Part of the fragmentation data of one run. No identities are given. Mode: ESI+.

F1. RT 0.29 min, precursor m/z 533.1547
M/Z,norm. int.
182.0341,22
191.0376,44
200.0439,34
242.0542,6
251.0596,5
261.0263,8
263.0583,26
272.0640,46
273.0675,4
279.0361,16
281.0697,21
321.0497,16
322.0501,6
323.0788,5
332.0831,8
344.0874,15
353.0915,46
354.0913,4
362.0957,100
363.0571,5
363.0996,6
381.0659,4

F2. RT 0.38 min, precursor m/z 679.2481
M/Z,norm. int.
132.9878,4
195.1024,5
279.0345,8
326.0228,5
337.1024,43
338.1064,20
339.9461,4
355.0161,4
365.1068,100
365.1328,87
366.1039,13
366.1345,23
367.1538,5
399.0761,7
443.2097,4
465.0540,5
504.5396,6
508.9997,4
534.5607,4
549.0474,4
574.0952,4
622.0283,11

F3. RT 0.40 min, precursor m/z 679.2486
M/Z,norm. int.
198.9644,4
215.1298,4
219.9877,4
264.9819,6
279.0409,5
317.9595,5
337.1040,48
338.1040,17
339.0475,5
341.9603,5
348.9857,4
365.1313,100
366.1374,29
369.9843,4
375.9953,4
380.0231,4
412.0388,4
480.1326,6
516.9661,4
539.9954,4
569.9433,4
622.0241,5

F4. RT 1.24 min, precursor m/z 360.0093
M/Z,norm. int.
105.0340,100
112.9670,9
163.0755,60
189.0061,5
200.0557,6
213.0956,6
214.9115,9
232.0759,5
243.9357,14
245.9421,6
331.2118,9
332.2104,5
332.3658,6
333.2527,5
349.2285,6

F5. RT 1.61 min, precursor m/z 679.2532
M/Z,norm. int.
182.0552,5
271.9720,5
283.0446,8
298.9409,5
302.0017,6
309.9090,5
337.1022,59
338.1061,19
365.1347,100
365.1912,6
366.1366,9
366.3503,5
391.1088,5
400.0691,5
421.1305,5
483.6835,5
483.9825,5
491.9863,5
507.0645,5
533.1870,5
583.2025,5
622.0275,7

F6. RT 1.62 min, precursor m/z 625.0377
M/Z,norm. int.
289.9431,2
291.9376,1
331.9554,2
351.9612,2
393.9688,4
413.9751,2
415.9716,3
455.9863,4
457.9840,1
475.9911,3
477.9883,7
478.9896,1
540.0058,16
541.0114,3
558.0176,5
622.0289,100
623.0319,35

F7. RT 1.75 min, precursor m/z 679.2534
M/Z,norm. int.
156.9671,7
229.9682,7
297.0094,6
337.1060,69
338.1105,14
338.9804,6
365.1361,100
366.1361,32
368.2470,7
423.0187,5
440.1466,6
473.3972,6
475.1722,5
483.9971,8
498.8676,6
528.9559,6
563.5150,7
589.0030,6
602.0341,7
622.0302,10
631.7530,6

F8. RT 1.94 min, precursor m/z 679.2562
M/Z,norm. int.
113.9909,7
280.9866,7
337.1032,34
338.1074,13
365.1365,100
366.1360,24
379.1620,7
391.1066,5
416.9381,6
463.0388,6
532.0832,5
545.0212,6
574.1554,6
602.9213,6
622.0251,9

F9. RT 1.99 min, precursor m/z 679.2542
M/Z,norm. int.
147.0027,8
233.0738,10
290.0478,7
337.1039,28
338.1227,6
340.1067,5
365.1361,100
366.1432,13
367.2477,7
369.2315,6
369.2948,6
386.8513,6
407.0571,6
444.9240,7
492.8237,5
498.1299,6
558.9270,6
563.0800,6

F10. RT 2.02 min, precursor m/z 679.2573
M/Z,norm. int.
189.0057,6
278.9485,6
325.0753,6
337.1032,45
338.1027,10
361.0355,7
365.1361,100
366.1394,21
376.9542,5
463.9270,5
470.9771,5
509.5302,5
539.5410,6
622.0256,5
622.0598,7
662.0410,5

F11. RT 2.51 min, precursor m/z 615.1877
M/Z,norm. int.
301.0750,11
302.0759,1
337.1041,100
338.1075,16
339.1125,2

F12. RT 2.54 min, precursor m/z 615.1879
M/Z,norm. int.
301.0726,13
302.0764,1
337.1038,100
338.1072,19
339.1104,2

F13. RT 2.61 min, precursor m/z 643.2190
M/Z,norm. int.
149.0599,12
156.0100,2
204.0428,3
243.0978,3
279.0902,3
301.0721,11
302.0774,2
337.1012,17
363.0479,2
365.1360,100
366.1381,12
367.1422,6
371.0703,3
441.1015,3
472.0957,2
484.5087,2
578.5460,2
582.0248,2
595.1429,3
597.9896,2
602.0280,2
631.1386,2

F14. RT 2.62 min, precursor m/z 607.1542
M/Z,norm. int.
186.0314,10
279.0931,16
288.0098,7
298.0643,23
301.0724,100
302.0751,14
303.0805,7
328.1739,6
329.0714,7
335.1394,6
356.0785,7
371.0706,24
374.9963,8
380.9857,7
406.0039,7
413.3072,6
480.3174,6
483.9437,7
499.0290,7
502.1177,7
552.0957,6
591.2919,7

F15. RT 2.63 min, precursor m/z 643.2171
M/Z,norm. int.
149.0598,11
169.0095,2
185.0473,2
244.0993,2
283.0144,2
301.0724,16
337.1071,12
338.1100,4
351.0138,2
365.1359,100
365.1931,2
366.1398,27
367.1535,5
371.0709,5
373.0623,2
394.9857,3
480.0800,2
488.0374,2
513.0327,2
540.0001,3
559.3418,2
602.0267,9

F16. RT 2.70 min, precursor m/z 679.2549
M/Z,norm. int.
215.0271,6
247.1147,6
292.0208,6
293.0183,6
301.0829,12
302.0717,7
337.1043,47
338.1250,8
365.1344,100
365.1931,11
366.1518,14
386.0180,6
399.2395,6
401.2831,5
401.9870,5
403.2523,6
441.1075,5
451.0422,6
454.0396,7
468.1075,6
511.1329,8
552.4136,6

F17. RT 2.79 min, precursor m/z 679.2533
M/Z,norm. int.
163.0758,7
249.9108,5
306.1236,6
337.1063,42
338.1061,8
342.0667,5
345.0246,8
359.2513,4
365.1359,100
365.2211,5
366.1368,7
367.1399,13
367.2268,6
391.0995,4
395.8078,5
409.0500,4
525.0562,4
528.1667,4
553.2073,7
622.0325,15
652.9764,4

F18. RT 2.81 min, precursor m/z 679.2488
M/Z,norm. int.
163.0720,5
184.9823,6
248.8106,5
262.0974,5
267.0619,5
283.1245,4
291.1664,6
318.0478,7
337.1040,58
338.1013,11
365.1368,100
366.1361,26
410.5007,6
443.0743,6
447.0264,5
454.1572,5
501.0745,5
506.8681,5
521.0049,5
602.0309,5
619.5312,5
622.0181,9

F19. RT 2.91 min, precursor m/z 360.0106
M/Z,norm. int.
105.0338,100
106.0379,17
163.0752,74
164.0804,12
172.1076,5
181.0181,6
205.9563,5
207.0883,6
229.9262,6
239.7352,6
245.9418,7
247.9322,6
254.9175,5
268.9711,11
269.1132,5
271.9305,5
287.9916,6
288.9822,6
313.9385,6
335.2141,5
341.2402,5
349.2348,5

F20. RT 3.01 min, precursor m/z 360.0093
M/Z,norm. int.
77.0474,8
105.0339,100
106.0341,7
125.9882,7
161.0484,8
163.0764,72
164.0803,7
185.0638,8
186.9576,6
231.0747,8
232.0715,8
243.1584,7
245.9351,6
271.9256,7
271.9492,7
307.9739,6
308.9383,8
316.9408,7
325.2092,7
340.2281,8
341.2384,7
355.9532,12

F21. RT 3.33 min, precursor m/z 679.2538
M/Z,norm. int.
211.0633,4
243.1051,7
249.1902,5
337.1052,58
338.1205,12
339.1124,6
343.0309,5
345.0108,5
365.1349,100
366.1350,23
367.1421,5
386.0770,6
407.0715,6
424.8942,5
427.1297,4
431.1168,5
444.9696,7
455.1842,5
478.9357,4
497.8634,4
589.2026,5
622.0362,12

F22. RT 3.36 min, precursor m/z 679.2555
M/Z,norm. int.
152.0694,3
173.1217,3
279.0256,3
292.9622,3
337.0085,3
337.1056,52
338.1137,6
344.1581,3
365.1360,100
366.1399,13
367.1316,6
378.9273,3
405.1001,3
413.4605,3
429.9224,3
435.3040,4
440.9359,3
474.0918,4
551.1539,3
566.9456,3
619.2646,3
645.2004,3

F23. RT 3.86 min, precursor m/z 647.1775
M/Z,norm. int.
149.0585,4
315.1418,1
333.0629,100
334.0643,16
335.0609,6
337.1031,98
338.1056,19
339.1087,2
385.0468,1

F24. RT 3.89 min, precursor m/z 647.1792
M/Z,norm. int.
149.0589,10
150.0643,2
161.0114,2
243.0148,2
261.1395,2
305.0334,2
333.0617,62
334.0670,8
335.0605,8
337.1038,100
338.1057,12
338.1680,2
339.1096,2
351.0618,2
357.1956,2
391.0562,2
392.8812,2
459.0285,2
582.0159,3
602.0270,2
609.3280,2
644.0023,3

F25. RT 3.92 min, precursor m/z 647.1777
M/Z,norm. int.
149.0605,9
150.0623,2
208.1364,1
285.9901,2
333.0627,61
333.7456,1
334.0627,10
337.1040,100
338.1055,13
349.0582,2
357.2296,2
385.0576,2
397.0700,2
409.0585,2
409.9786,1
443.5287,2
456.0861,2
510.1621,2
512.9438,1
618.1636,1
644.0230,3
645.0038,2

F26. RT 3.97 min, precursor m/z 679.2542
M/Z,norm. int.
150.9732,3
243.1044,6
289.0384,3
337.1039,47
338.1080,8
365.1357,100
366.1380,20
367.1452,4
367.2336,4
387.9230,3
391.0952,3
393.3076,4
397.2760,4
425.2023,3
425.4702,4
474.8694,3
484.5481,3
487.1544,3
493.0182,4
547.2210,3
609.9895,5
622.0200,6

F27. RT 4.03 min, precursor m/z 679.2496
M/Z,norm. int.
132.9826,4
155.1059,3
196.0648,3
277.1072,2
337.1039,54
338.1111,8
352.9576,5
365.1370,100
366.1392,16
367.1380,5
367.2426,2
418.0660,3
444.9214,3
466.8520,3
470.9715,3
471.9799,3
521.1221,3
524.8028,3
559.4127,2
622.0361,6
673.3468,3
676.5088,3

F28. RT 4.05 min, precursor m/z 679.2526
M/Z,norm. int.
110.0717,3
129.0529,4
155.0815,4
169.0187,4
272.0773,4
337.1061,51
338.1139,10
339.1070,5
345.0286,4
351.1756,4
360.0622,4
361.0232,3
363.0927,4
365.1364,100
366.1385,27
367.1259,3
430.9787,5
446.0052,3
464.0322,5
501.1104,3
590.3697,3
622.0260,9

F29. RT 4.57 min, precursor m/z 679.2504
M/Z,norm. int.
157.0167,4
161.1291,3
188.0340,3
217.0740,5
219.1352,2
224.9395,3
249.0864,3
287.1705,2
321.0670,3
337.1041,52
338.1051,10
339.2406,4
365.1372,100
366.1378,16
426.2220,3
449.8492,3
460.1491,2
505.0959,4
544.9771,2
548.9467,2
610.6600,3
622.0261,3

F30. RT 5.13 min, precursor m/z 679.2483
M/Z,norm. int.
175.0352,4
229.0698,3
256.9876,3
290.9034,3
310.9995,3
331.0897,3
335.9672,3
337.1038,49
337.1746,3
338.1082,19
339.1120,3
353.0698,3
365.1364,100
365.9206,4
366.1407,17
383.0178,3
391.0941,3
416.9177,3
424.0423,3
466.7699,3
480.1334,3
622.0359,12

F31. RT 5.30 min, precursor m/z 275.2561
M/Z,norm. int.
105.0366,40
133.0169,58
134.0720,30
145.0132,30
161.0295,43
163.0276,30
174.9827,31
177.0446,37
198.9050,44
199.0673,30
201.0620,36
203.0560,58
204.9835,35
205.0387,45
212.0250,32
222.8933,32
230.2433,64
231.0659,30
233.0662,41
239.0499,34
256.2619,100
257.2642,43

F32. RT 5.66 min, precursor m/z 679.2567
M/Z,norm. int.
145.9678,4
177.1198,4
203.0618,4
251.1509,4
291.0383,4
337.1059,43
337.1754,6
338.1030,13
339.1168,4
365.1362,100
366.1447,14
368.7881,4
375.0149,4
441.0283,4
477.0288,4
516.2271,4
517.5939,6
530.9857,4
552.9889,4
622.0306,4
622.0772,4
641.3484,4

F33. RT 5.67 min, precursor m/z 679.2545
M/Z,norm. int.
124.0501,5
125.0998,4
133.0155,5
165.0022,5
215.0258,6
230.0766,5
233.0612,4
276.9754,4
327.9479,5
337.1043,66
338.1068,19
365.1346,100
366.1352,22
367.2466,4
417.0163,4
417.7705,5
431.0853,4
443.1080,5
522.1514,4
572.9732,4
602.0284,5
611.0223,5

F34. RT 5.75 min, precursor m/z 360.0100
M/Z,norm. int.
84.9638,7
105.0353,100
106.0389,7
106.0541,8
146.9972,6
149.0060,6
159.0806,8
163.0752,48
177.0959,6
189.0450,7
203.0567,8
207.0517,7
215.0182,8
247.9337,11
265.1400,12
270.9792,7
300.9214,8
310.9409,9
312.9436,7
332.9370,8
333.0251,7
341.2412,8

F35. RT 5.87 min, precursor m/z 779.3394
M/Z,norm. int.
129.1057,3
136.0722,3
138.0145,4
140.0655,4
163.0237,3
290.9334,4
337.1164,4
365.1348,12
366.1475,4
373.1056,3
437.1922,100
438.1919,18
463.2015,3
499.1753,3
519.0271,3
571.6429,4
572.9177,3
577.1502,4
583.0916,3
613.8708,3
641.0051,3
737.0364,3

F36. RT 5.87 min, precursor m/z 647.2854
M/Z,norm. int.
147.0795,3
149.0579,11
150.0596,3
170.1812,3
269.0730,3
285.0739,3
286.9564,3
295.0543,3
337.1048,100
347.0972,3
366.1399,3
392.0930,3
405.0606,3
417.1606,3
437.1893,50
438.2017,11
464.8915,4
468.9181,4
486.0446,3
602.0229,4
604.0172,3
644.0222,4

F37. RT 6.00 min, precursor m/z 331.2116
M/Z,norm. int.
105.0340,37
106.0393,3
109.1012,2
149.0595,100
150.0629,6
161.0605,2
179.0021,1
203.1104,2
248.0726,1
259.1180,1
261.1808,2
263.9916,2
272.0236,1
275.1158,2
289.1213,1
295.1996,2
313.2081,4
329.2332,2
329.3569,2
331.2141,22

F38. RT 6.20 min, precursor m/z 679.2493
M/Z,norm. int.
98.9588,4
105.0314,5
109.0300,5
109.1144,5
150.0593,5
163.0766,4
265.0293,4
305.0197,4
309.0128,4
310.8503,5
318.0984,4
337.1037,51
346.9291,4
364.2123,4
365.1360,100
366.1390,14
477.1194,4
550.9333,4
581.1430,4
582.0477,5
582.6359,5
622.0453,5

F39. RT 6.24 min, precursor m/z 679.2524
M/Z,norm. int.
136.9196,5
169.0070,6
228.0990,7
237.1062,5
269.0663,4
324.0518,6
337.1048,100
338.1060,16
339.1190,6
365.1348,80
366.1420,24
367.2509,7
399.0761,8
400.6991,5
439.1479,5
443.0592,5
503.2339,5
506.9729,5
528.1776,6
604.2095,5
632.6930,5
638.9760,5

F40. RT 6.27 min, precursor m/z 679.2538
M/Z,norm. int.
162.0254,7
200.0387,5
244.1049,7
253.1129,5
265.9094,5
269.0109,5
269.0693,5
285.0669,5
337.1028,66
337.1615,6
338.1081,10
359.0312,5
365.1375,100
366.1362,17
367.1409,8
397.4560,6
406.0146,6
438.8713,5
487.5713,5
505.0009,6
525.0599,6
573.8863,5

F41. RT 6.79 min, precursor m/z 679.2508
M/Z,norm. int.
155.0177,5
203.0638,5
266.1135,4
271.0826,4
337.1032,62
338.1104,17
357.0522,5
357.2242,5
364.9157,4
365.1338,100
366.1406,27
367.1770,5
391.3511,7
393.0510,6
407.0101,5
423.0835,5
435.8568,5
459.5146,5
487.6681,5
590.8778,6
608.9520,5
677.4694,4

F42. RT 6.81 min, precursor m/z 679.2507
M/Z,norm. int.
100.9495,5
224.0343,4
292.0508,4
337.0259,5
337.1058,38
338.1023,10
338.9965,4
362.8992,4
365.1347,100
365.2056,5
366.1399,14
367.1336,4
367.2430,4
415.1858,6
428.9026,6
431.0370,6
460.8802,4
462.6671,5
493.0640,4
551.1996,5
626.0963,4
654.9872,4

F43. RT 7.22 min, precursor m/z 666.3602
M/Z,norm. int.
116.9181,6
194.1151,14
197.0984,5
216.0701,5
219.9871,6
283.2632,6
291.1526,5
337.1046,100
338.1138,23
339.2846,5
355.1069,5
359.2484,7
375.0594,6
382.0372,6
410.9694,5
453.7899,8
460.0006,5
467.9198,7
474.2432,6
512.7574,6
622.0264,7
664.5405,5

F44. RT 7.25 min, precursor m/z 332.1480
M/Z,norm. int.
105.0334,41
106.0388,5
133.0322,2
142.1515,3
149.0592,100
149.1038,4
150.0619,6
150.0888,2
156.0925,2
163.0274,2
165.0352,2
184.0026,2
191.1016,3
253.0579,2
275.1425,2
295.1939,2
305.1451,2
307.9346,2
308.1473,2
313.2057,5
317.1841,2
321.1093,2

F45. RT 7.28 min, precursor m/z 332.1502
M/Z,norm. int.
82.0643,2
105.0350,26
106.0589,3
115.0086,3
149.0599,100
150.0639,10
151.0718,2
160.9931,2
163.1190,2
176.0246,3
187.0044,2
201.0218,2
233.0339,2
258.1093,2
268.2508,2
295.1960,4
296.2001,4
301.1704,3
313.2021,3
320.1412,2
329.1998,2

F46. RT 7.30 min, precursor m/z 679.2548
M/Z,norm. int.
140.9914,4
194.1136,8
231.0957,3
236.9004,3
261.0084,4
285.2191,4
309.1763,3
337.1024,25
338.1370,4
365.1361,100
365.1923,4
366.1339,19
368.0132,4
373.2278,5
407.2941,3
408.0947,3
445.3795,6
518.1160,3
530.9997,4
550.8586,4
577.4767,4
677.4028,4

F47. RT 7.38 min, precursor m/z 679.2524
M/Z,norm. int.
149.0374,5
217.0748,3
337.1046,38
337.1447,6
338.1107,10
341.0337,4
353.0875,3
361.2682,6
363.3000,4
365.1347,100
366.1367,18
367.1461,7
371.0845,3
410.2356,4
444.1269,3
481.2110,3
492.9722,4
501.9649,3
540.0394,3
542.4117,4
622.0232,5
677.4084,5

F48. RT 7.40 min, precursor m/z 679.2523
M/Z,norm. int.
136.0005,5
241.9048,5
247.2052,5
248.9698,5
253.0822,5
257.0417,5
267.0115,5
313.0941,4
322.9790,4
337.1054,74
338.1065,12
365.1359,100
366.1346,21
369.1761,5
378.9544,5
407.0527,5
496.8390,5
553.2053,5
567.1332,5
581.4043,4
669.4910,5
677.4226,4

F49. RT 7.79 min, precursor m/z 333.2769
M/Z,norm. int.
105.0345,40
105.0647,3
106.0313,2
115.0530,2
149.0598,100
150.0636,13
151.0974,2
158.9706,2
166.1642,2
169.0177,2
215.1159,2
215.1583,2
225.0457,2
245.1465,2
255.9862,2
275.0573,2
291.0323,2
299.1854,2
313.2000,6
331.2131,6
333.2745,8

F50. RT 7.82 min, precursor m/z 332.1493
M/Z,norm. int.
99.0433,3
105.0343,64
106.0364,11
141.0943,4
149.0600,100
149.0905,6
150.0683,10
177.0571,4
181.8849,4
185.0720,4
200.8538,3
217.0676,3
224.0123,3
246.0654,4
276.1566,3
285.1810,3
295.1951,8
303.1800,8
316.3024,4

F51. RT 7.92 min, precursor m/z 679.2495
M/Z,norm. int.
126.0525,4
216.0998,5
245.8952,5
287.0284,4
296.0516,5
337.1026,54
338.1020,13
365.1349,100
366.1389,17
367.1491,7
373.9565,4
380.0568,6
421.9234,5
473.9796,5
475.0054,5
535.0252,4
586.5753,5
612.1920,5
626.7585,4
677.4042,7
677.4347,8
677.4776,24

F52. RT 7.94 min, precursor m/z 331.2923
M/Z,norm. int.
95.0885,3
97.0461,2
99.0614,3
105.0342,22
106.0334,2
112.9878,2
119.0814,2
122.9812,2
149.0606,100
150.0630,14
150.1045,2
153.9948,2
185.1290,2
241.0818,2
247.2446,2
255.1677,2
282.9901,2
311.1865,2
312.8828,2
329.1539,2

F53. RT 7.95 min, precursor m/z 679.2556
M/Z,norm. int.
166.1128,4
176.9688,4
177.1864,4
204.9387,4
246.9150,4
251.0287,5
308.7814,4
337.0237,5
337.1015,64
338.1077,23
339.1298,5
341.1718,4
365.1340,100
366.1394,24
372.9989,5
403.2432,8
425.1578,4
459.9801,5
485.5818,4
554.6641,4
677.3983,6
677.5036,5

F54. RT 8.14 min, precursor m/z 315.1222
M/Z,norm. int.
105.0338,76
109.0971,6
149.0592,100
150.0617,16
158.0801,8
168.0932,4
181.0463,5
201.1628,5
203.9430,7
205.1329,5
221.8860,6
225.0721,5
229.0764,5
230.1542,5
260.8801,5
276.9567,5
294.8702,6
297.0851,5

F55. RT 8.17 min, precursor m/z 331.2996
M/Z,norm. int.
105.0346,30
109.1030,4
110.1216,4
149.0598,100
150.0663,11
163.1498,2
185.0139,3
198.9963,2
215.0716,2
238.9782,2
271.8536,2
274.1791,2
293.9350,2
295.1929,5
313.1969,2
313.2972,2
329.1925,3

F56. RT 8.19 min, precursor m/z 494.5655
M/Z,norm. int.
164.9255,4
178.0576,4
231.0667,5
251.0458,4
264.0143,5
305.1136,6
337.1122,5
350.1872,6
364.1728,10
381.9199,4
402.1084,6
419.2366,5
435.8658,5
437.0111,4
494.5672,100

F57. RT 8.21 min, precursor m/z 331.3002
M/Z,norm. int.
105.0354,44
105.0935,3
106.0378,5
107.0376,3
110.0635,4
149.0200,4
149.0598,100
149.0930,3
150.0153,4
150.0645,8
166.0874,4
186.0742,3
213.1047,3
215.0550,3
221.1860,3
236.8693,3
242.8562,3
266.9098,3
318.8116,3

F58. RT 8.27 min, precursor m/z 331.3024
M/Z,norm. int.
105.0346,41
149.0592,100
150.0609,13
151.0653,3
230.0696,2
231.0913,2
269.1462,3
290.8520,3
299.1222,2
313.1907,3
316.1111,3

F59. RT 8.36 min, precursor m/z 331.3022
M/Z,norm. int.
93.0407,6
95.0502,6
97.0652,5
105.0343,23
106.0390,10
132.9675,4
149.0593,100
150.0623,12
240.2677,4
258.8833,5
259.2108,4
275.1486,5
313.1538,4

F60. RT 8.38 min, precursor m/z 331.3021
M/Z,norm. int.
105.0326,44
133.0002,3
141.1363,4
149.0603,100
150.0648,6
159.0703,3
172.9936,4
176.9101,4
189.0070,3
200.8552,3
218.8662,4
219.8878,3
240.2615,3
258.8608,3
295.1997,5
313.2033,7
315.2132,3
329.1890,5
329.2311,3

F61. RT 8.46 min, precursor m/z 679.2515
M/Z,norm. int.
122.0584,5
137.0080,6
182.9486,5
209.1110,5
215.0196,7
217.0461,5
240.1555,5
255.1293,7
267.0190,6
313.0157,6
337.1049,65
338.1047,19
365.1352,100
366.1398,35
459.2037,6
478.8414,5
573.3825,5
604.0455,5
622.0200,5
622.1400,5
645.3382,5
677.4058,10

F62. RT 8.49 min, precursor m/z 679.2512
M/Z,norm. int.
243.1025,5
337.1025,56
338.1036,10
339.1060,3
359.7397,3
365.1350,100
366.1357,12
367.1459,4
386.8286,3
388.0382,4
407.0574,3
408.0663,3
430.9500,3
468.0620,3
510.9098,3
519.9662,3
576.9699,4
628.1653,3
631.4128,5
636.8713,5
677.4052,7
677.4848,4

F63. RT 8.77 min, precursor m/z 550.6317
M/Z,norm. int.
115.9656,4
132.0965,5
148.9716,5
184.8930,5
192.1136,5
217.8987,6
231.1768,4
243.8499,4
265.9610,5
266.0192,6
298.2773,4
355.0756,11
356.8166,5
368.6897,4
373.0830,5
422.7985,4
509.2773,6
529.1810,6
536.4481,5
548.0451,4
548.6056,5
550.6282,100

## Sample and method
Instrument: maXis
Study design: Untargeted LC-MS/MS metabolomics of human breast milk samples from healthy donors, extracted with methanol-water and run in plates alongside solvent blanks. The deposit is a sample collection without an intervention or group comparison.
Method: positive ESI, C18 RP-UPLC, maXis Impact, methanol blank
Run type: blank
Keywords: breast milk, GNPS, SEED CMI
MassIVE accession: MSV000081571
